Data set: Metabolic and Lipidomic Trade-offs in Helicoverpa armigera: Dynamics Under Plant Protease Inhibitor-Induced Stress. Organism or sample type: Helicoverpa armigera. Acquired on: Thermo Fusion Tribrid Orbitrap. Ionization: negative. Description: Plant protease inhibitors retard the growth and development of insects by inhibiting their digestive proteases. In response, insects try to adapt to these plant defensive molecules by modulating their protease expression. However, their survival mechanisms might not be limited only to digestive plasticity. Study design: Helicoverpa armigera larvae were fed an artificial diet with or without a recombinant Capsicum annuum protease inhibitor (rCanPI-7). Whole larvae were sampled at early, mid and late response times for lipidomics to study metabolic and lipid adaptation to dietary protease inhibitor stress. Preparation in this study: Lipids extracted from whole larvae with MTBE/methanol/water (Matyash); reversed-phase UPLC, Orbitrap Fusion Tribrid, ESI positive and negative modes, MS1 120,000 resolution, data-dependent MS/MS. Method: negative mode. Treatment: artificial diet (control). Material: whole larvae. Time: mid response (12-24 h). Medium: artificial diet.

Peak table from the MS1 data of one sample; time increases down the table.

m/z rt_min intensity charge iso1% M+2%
440.8900 0.51 1.2e4 - - -
452.8717 0.51 1.0e4 - - -
782.8321 0.51 9.2e3 - - -
511.1238 0.55 7.0e4 - - -
277.0565 0.55 6.0e4 - - -
555.1522 0.55 4.4e4 - - -
455.1028 0.55 3.6e4 - - -
333.0599 0.55 2.2e4 - - -
299.0641 0.58 5.7e4 - - -
257.0786 0.58 4.8e4 - - -
258.0447 0.58 4.3e4 - - -
517.1788 0.58 2.6e4 - - -
602.2852 0.58 2.5e4 - - -
537.1482 0.58 2.1e4 - - -
233.0784 0.58 2.1e4 - - -
291.0729 0.58 1.8e4 - - -
362.1201 0.61 7.1e4 - - -
299.0780 0.61 7.0e4 - - -
469.1189 0.61 6.7e4 - - -
308.0995 0.61 6.7e4 - - -
501.1955 0.61 6.6e4 1 43 -
277.1201 0.61 6.4e4 1 25 -
323.0294 0.61 6.3e4 - - -
294.0702 0.61 6.3e4 - - -
365.1360 0.61 6.2e4 - - -
389.1322 0.61 6.0e4 - - -
460.1479 0.61 5.9e4 - - -
261.0236 0.61 5.9e4 - - -
345.0837 0.61 5.4e4 - - -
299.0992 0.61 5.1e4 - - -
487.1798 0.61 5.0e4 - - -
295.0660 0.61 4.9e4 - - -
477.1268 0.61 4.6e4 - - -
527.0814 0.61 4.4e4 - - -
288.1209 0.61 4.3e4 - - -
292.1410 0.61 4.1e4 - - -
305.0885 0.61 3.6e4 - - -
528.1508 0.61 3.4e4 - - -
258.1467 0.61 3.3e4 - - -
296.1008 0.61 2.9e4 - - -
483.2380 0.61 2.5e4 - - -
474.1636 0.61 2.5e4 - - -
313.0981 0.61 2.5e4 - - -
329.0773 0.61 2.3e4 - - -
373.1736 0.61 2.2e4 - - -
280.1046 0.61 2.1e4 - - -
270.1468 0.61 2.0e4 - - -
341.1840 0.61 1.8e4 - - -
283.0701 0.61 1.8e4 - - -
326.1253 0.61 1.8e4 - - -
345.1793 0.61 1.8e4 - - -
288.0845 0.61 1.7e4 - - -
283.1043 0.61 1.7e4 - - -
361.1614 0.61 1.6e4 - - -
317.0886 0.61 1.6e4 - - -
368.1106 0.61 1.5e4 - - -
274.1417 0.61 1.5e4 - - -
347.1473 0.61 1.5e4 - - -
355.1642 0.61 1.4e4 - - -
398.1098 0.61 1.4e4 - - -
395.1576 0.61 1.4e4 - - -
316.1523 0.61 1.4e4 - - -
264.1096 0.61 1.4e4 - - -
258.0391 0.61 1.2e4 - - -
445.1480 0.64 7.4e4 - - -
470.0255 0.64 7.2e4 - - -
364.0917 0.64 6.2e4 - - -
360.0907 0.64 6.0e4 - - -
259.1306 0.64 6.0e4 - - -
359.0793 0.64 5.9e4 1 24 -
347.9905 0.64 5.7e4 - - -
460.1837 0.64 5.3e4 - - -
385.1414 0.64 5.1e4 - - -
344.1362 0.64 4.6e4 - - -
541.2428 0.64 4.5e4 - - -
288.0613 0.64 4.2e4 - - -
312.0959 0.64 4.2e4 - - -
320.0898 0.64 4.1e4 - - -
312.0615 0.64 4.0e4 - - -
327.0249 0.64 4.0e4 - - -
360.0876 0.64 3.9e4 - - -
253.0936 0.64 3.9e4 - - -
370.0893 0.64 3.7e4 - - -
569.0555 0.64 3.7e4 - - -
313.1141 0.64 3.6e4 - - -
647.1475 0.64 3.4e4 - - -
330.0725 0.64 3.2e4 - - -
433.0323 0.64 3.1e4 - - -
380.9731 0.64 3.0e4 - - -
315.0725 0.64 2.9e4 - - -
605.1155 0.64 2.9e4 - - -
494.1688 0.64 2.8e4 - - -
326.2097 0.64 2.8e4 - - -
397.0761 0.64 2.8e4 - - -
297.1200 0.64 2.8e4 - - -
366.1528 0.64 2.6e4 - - -
284.0997 0.64 2.6e4 - - -
633.1314 0.64 2.5e4 - - -
297.0115 0.64 2.5e4 - - -
314.1732 0.64 2.5e4 - - -
275.1044 0.64 2.4e4 - - -
349.1624 0.64 2.3e4 - - -
256.1311 0.64 2.3e4 - - -
220.0833 0.64 2.3e4 - - -
435.2250 0.64 2.2e4 - - -
342.1678 0.64 2.1e4 - - -
286.1781 0.64 2.0e4 - - -
295.1042 0.64 1.9e4 - - -
538.3269 0.64 1.8e4 - - -
470.1684 0.64 1.7e4 - - -
275.0781 0.64 1.7e4 - - -
265.1202 0.64 1.7e4 - - -
463.1474 0.64 1.6e4 - - -
284.1625 0.64 1.6e4 - - -
455.2780 0.64 1.6e4 - - -
288.1574 0.64 1.6e4 - - -
328.1887 0.64 1.5e4 - - -
356.1845 0.64 1.3e4 - - -
576.2012 0.64 1.1e4 - - -
421.1376 0.67 7.5e4 1 20 -
447.1519 0.67 6.3e4 1 21 -
508.1843 0.67 6.3e4 - - -
261.1252 0.67 6.3e4 - - -
280.9092 0.67 5.5e4 - - -
267.9640 0.67 5.2e4 - - -
284.1148 0.67 4.5e4 - - -
329.2204 0.67 4.3e4 - - -
497.0120 0.67 3.5e4 - - -
252.0287 0.67 2.9e4 - - -
373.1152 0.67 2.6e4 - - -
273.0504 0.67 2.6e4 - - -
459.1540 0.67 2.6e4 - - -
340.2253 0.67 2.2e4 - - -
564.8711 0.67 2.2e4 - - -
267.1470 0.67 2.0e4 - - -
458.1686 0.67 2.0e4 - - -
448.8324 0.67 1.9e4 - - -
338.1732 0.67 1.7e4 - - -
346.0564 0.67 1.1e4 - - -
319.1042 0.70 7.1e4 - - -
375.1318 0.70 6.2e4 1 16 -
463.1262 0.70 6.2e4 - - -
417.1414 0.70 6.2e4 - - -
482.1685 0.70 4.8e4 - - -
457.2933 0.70 3.9e4 - - -
409.1729 0.70 3.8e4 - - -
467.1685 0.70 3.8e4 - - -
315.1093 0.70 2.9e4 - - -
437.2039 0.70 2.8e4 - - -
277.1565 0.70 2.8e4 - - -
365.1818 0.70 2.7e4 - - -
374.2090 0.70 2.4e4 - - -
472.1840 0.70 2.3e4 - - -
375.1669 0.70 2.0e4 - - -
323.1108 0.70 1.9e4 - - -
258.1830 0.70 1.5e4 - - -
298.9438 0.70 1.3e4 - - -
387.0945 0.70 1.3e4 - - -
431.1569 0.73 7.4e4 - - -
271.1557 0.73 5.6e4 1 15 -
537.2933 0.73 5.4e4 1 27 -
295.1405 0.73 5.3e4 - - -
395.2083 0.73 4.9e4 - - -
281.0285 0.73 4.5e4 - - -
409.2006 0.73 3.6e4 - - -
339.1667 0.73 3.5e4 - - -
542.1660 0.73 3.1e4 - - -
335.1718 0.73 2.7e4 - - -
445.1158 0.73 2.2e4 - - -
574.3474 0.73 2.0e4 - - -
469.1836 0.73 2.0e4 - - -
317.1611 0.73 1.9e4 - - -
273.1350 0.73 1.9e4 - - -
351.1673 0.73 1.6e4 - - -
367.1977 0.73 1.5e4 - - -
523.2440 0.73 1.5e4 - - -
363.1332 0.73 1.5e4 - - -
606.0762 0.73 1.4e4 - - -
469.2680 0.73 1.3e4 - - -
486.2000 0.73 1.3e4 - - -
333.1559 0.73 1.3e4 - - -
398.1493 0.73 1.3e4 - - -
387.1676 0.73 1.2e4 - - -
287.1507 0.73 1.0e4 - - -
431.2298 0.73 9.9e3 - - -
491.2873 0.76 4.9e4 - - -
297.1350 0.76 4.0e4 - - -
418.2818 0.76 3.9e4 - - -
361.1497 0.76 3.8e4 - - -
275.1869 0.76 3.2e4 - - -
312.0262 0.76 2.8e4 - - -
483.1993 0.76 2.2e4 - - -
317.1973 0.76 2.0e4 - - -
445.2451 0.76 2.0e4 - - -
437.2666 0.76 1.9e4 - - -
464.2777 0.76 1.9e4 - - -
289.1663 0.76 1.9e4 - - -
328.1287 0.76 1.8e4 - - -
301.0611 0.76 1.8e4 - - -
338.0880 0.76 1.8e4 - - -
228.0646 0.76 1.6e4 - - -
305.1610 0.76 1.5e4 - - -
303.1451 0.76 1.4e4 - - -
443.2293 0.76 1.2e4 - - -
282.0501 0.76 1.2e4 - - -
353.1830 0.76 1.2e4 - - -
421.2087 0.76 1.2e4 - - -
259.1192 0.76 9.4e3 - - -
489.2713 0.76 9.3e3 - - -
413.2663 0.76 9.0e3 - - -
257.1397 0.76 9.0e3 - - -
493.3024 0.76 8.2e3 - - -
391.1899 0.79 6.9e4 1 23 -
265.9528 0.79 6.8e4 - - -
449.2763 0.79 5.6e4 1 24 -
399.9898 0.79 4.5e4 - - -
321.9791 0.79 3.8e4 - - -
371.2557 0.79 3.3e4 - - -
331.1401 0.79 2.4e4 - - -
337.1287 0.79 1.6e4 - - -
419.1932 0.79 1.6e4 - - -
430.2275 0.79 1.5e4 - - -
411.1309 0.79 1.5e4 - - -
322.1050 0.79 1.4e4 - - -
291.1454 0.79 1.4e4 - - -
433.9433 0.79 1.3e4 - - -
286.1665 0.79 1.3e4 - - -
269.0459 0.79 1.3e4 - - -
319.1766 0.79 1.3e4 - - -
501.9310 0.79 1.2e4 - - -
463.2196 0.79 1.1e4 - - -
297.1710 0.79 1.1e4 - - -
421.0900 0.79 8.6e3 - - -
363.2391 0.79 8.3e3 - - -
508.2688 0.82 6.4e4 1 30 -
941.5130 0.82 5.8e4 1 53 -
341.1973 0.82 4.2e4 1 22 -
612.3166 0.82 3.5e4 1 31 -
299.1869 0.82 3.4e4 - - -
301.0621 0.82 2.4e4 - - -
447.2604 0.82 2.2e4 - - -
334.1261 0.82 2.2e4 - - -
269.1398 0.82 2.0e4 - - -
555.2585 0.82 1.9e4 - - -
395.2554 0.82 1.8e4 - - -
238.0238 0.82 1.7e4 - - -
303.2178 0.82 1.5e4 - - -
361.2231 0.82 1.4e4 - - -
383.2556 0.82 1.3e4 - - -
524.2641 0.82 1.3e4 - - -
394.1016 0.82 9.5e3 - - -
543.2366 0.82 9.0e3 - - -
505.0522 0.82 8.6e3 - - -
397.2711 0.85 7.4e4 1 22 -
512.3001 0.85 3.3e4 - - -
285.0408 0.85 3.1e4 - - -
347.0878 0.85 2.6e4 - - -
506.2532 0.85 2.3e4 - - -
359.2073 0.85 1.9e4 - - -
417.9695 0.85 1.9e4 - - -
281.0459 0.85 1.8e4 - - -
322.1136 0.85 1.8e4 - - -
339.1817 0.85 1.8e4 - - -
451.1040 0.85 1.6e4 - - -
328.0561 0.85 1.4e4 - - -
411.1795 0.85 1.2e4 - - -
315.0877 0.85 1.1e4 - - -
446.2774 0.85 1.1e4 - - -
229.1446 0.85 1.1e4 - - -
269.1761 0.85 1.1e4 - - -
380.0134 0.85 1.1e4 - - -
596.2618 0.85 9.8e3 - - -
497.2764 0.85 9.7e3 - - -
467.2417 0.85 9.6e3 - - -
529.3027 0.85 9.5e3 - - -
643.3347 0.85 8.7e3 - - -
373.2233 0.85 8.7e3 - - -
598.3376 0.88 5.1e4 1 35 16
301.2019 0.88 4.8e4 1 21 -
519.2819 0.88 3.4e4 1 29 -
463.1617 0.88 3.2e4 - - -
510.2843 0.88 3.1e4 1 30 -
309.1319 0.88 3.0e4 - - -
594.3058 0.88 2.9e4 1 26 -
323.1868 0.88 2.9e4 1 24 -
484.3035 0.88 2.0e4 - - -
371.2077 0.88 1.6e4 - - -
525.2590 0.88 1.3e4 - - -
409.2710 0.88 1.2e4 - - -
281.0871 0.88 1.1e4 - - -
417.1560 0.88 1.1e4 - - -
488.2425 0.88 1.0e4 - - -
405.2500 0.88 9.4e3 - - -
403.2341 0.88 9.2e3 - - -
289.1811 0.88 9.1e3 - - -
369.2287 0.88 8.4e3 - - -
417.2499 0.88 8.2e3 - - -
307.1918 0.91 4.0e4 - - -
362.1725 0.91 3.9e4 1 22 -
473.2763 0.91 3.4e4 1 31 -
315.2180 0.91 3.2e4 - - -
985.5026 0.91 2.9e4 1 58 -
312.0816 0.91 2.5e4 - - -
329.2452 0.91 2.5e4 - - -
481.1828 0.91 2.0e4 - - -
355.2129 0.91 1.8e4 - - -
299.1979 0.91 1.7e4 - - -
411.2391 0.91 1.7e4 - - -
659.4753 0.91 1.5e4 - - -
365.2103 0.91 1.5e4 - - -
536.2638 0.91 1.5e4 - - -
506.2854 0.91 1.3e4 - - -
423.3036 0.91 1.2e4 - - -
348.8961 0.91 1.2e4 - - -
489.0776 0.91 1.2e4 - - -
485.9570 0.91 1.1e4 - - -
280.1167 0.91 1.1e4 - - -
939.4973 0.91 1.0e4 - - -
401.2549 0.91 9.5e3 - - -
285.1711 0.91 9.0e3 - - -
477.2498 0.91 8.6e3 - - -
331.1136 0.94 5.7e4 1 14 -
400.2707 0.94 4.8e4 1 29 -
395.2206 0.94 4.1e4 1 14 -
507.2481 0.94 4.0e4 1 18 -
276.9369 0.94 2.4e4 - - -
266.0761 0.94 2.0e4 - - -
311.1868 0.94 2.0e4 - - -
630.3617 0.94 1.7e4 - - -
329.2432 0.94 1.6e4 - - -
575.2359 0.94 1.5e4 - - -
282.0710 0.94 1.4e4 - - -
509.2849 0.94 1.3e4 - - -
349.1871 0.94 1.3e4 - - -
449.2552 0.94 1.2e4 - - -
522.2591 0.94 1.2e4 - - -
606.3536 0.94 1.0e4 - - -
473.2399 0.94 8.4e3 - - -
283.1917 0.97 6.8e4 1 20 -
457.2448 0.97 5.1e4 1 26 -
447.1664 0.97 4.1e4 - - -
375.1944 0.97 3.7e4 1 18 -
401.9952 0.97 2.2e4 - - -
611.2848 0.97 1.5e4 - - -
325.1634 0.97 1.5e4 - - -
465.2085 0.97 1.4e4 - - -
357.2286 0.97 1.3e4 - - -
543.2800 0.97 1.3e4 - - -
431.1715 0.97 1.2e4 - - -
388.2708 0.97 1.0e4 - - -
305.1760 0.97 9.9e3 - - -
270.1713 0.97 9.8e3 - - -
373.9987 0.97 9.8e3 - - -
441.2617 0.97 9.3e3 - - -
473.1035 0.97 9.0e3 - - -
411.2867 0.97 8.6e3 - - -
258.1713 0.97 8.5e3 - - -
500.2773 1.00 4.8e4 1 31 -
407.2207 1.00 2.2e4 - - -
479.2655 1.00 1.2e4 - - -
369.2397 1.00 1.2e4 - - -
327.9933 1.00 1.1e4 - - -
511.2685 1.00 1.1e4 - - -
278.0826 1.00 1.1e4 - - -
447.2158 1.00 8.9e3 - - -
490.2581 1.03 7.1e4 1 25 -
253.1447 1.03 5.5e4 1 19 -
222.0498 1.03 2.3e4 - - -
290.0374 1.03 1.8e4 - - -
600.3523 1.03 1.5e4 - - -
441.9860 1.03 1.1e4 - - -
296.1870 1.03 1.0e4 - - -
357.2650 1.03 9.9e3 - - -
497.3039 1.03 9.3e3 - - -
431.2653 1.06 7.4e4 1 27 -
374.2452 1.06 6.2e4 1 20 -
402.2863 1.06 5.9e4 1 21 -
471.0624 1.06 4.7e4 - - -
473.0595 1.06 2.9e4 1 27 -
375.0526 1.06 2.5e4 - - -
313.2024 1.06 1.9e4 - - -
465.2499 1.06 1.6e4 - - -
450.1960 1.06 1.5e4 - - -
271.1917 1.06 1.3e4 - - -
312.0193 1.06 1.2e4 - - -
499.3282 1.06 1.1e4 - - -
648.3140 1.06 1.0e4 - - -
353.2337 1.06 9.4e3 - - -
339.2179 1.06 9.1e3 - - -
465.2783 1.06 8.3e3 - - -
532.2337 1.06 8.2e3 - - -
457.2812 1.09 4.1e4 1 21 -
503.2868 1.09 2.2e4 1 27 -
309.1711 1.09 2.1e4 1 28 -
531.2818 1.09 2.1e4 - - -
329.0473 1.09 2.0e4 - - -
513.2714 1.09 1.9e4 - - -
297.2073 1.09 1.9e4 - - -
392.2579 1.09 1.8e4 - - -
343.2492 1.09 1.8e4 - - -
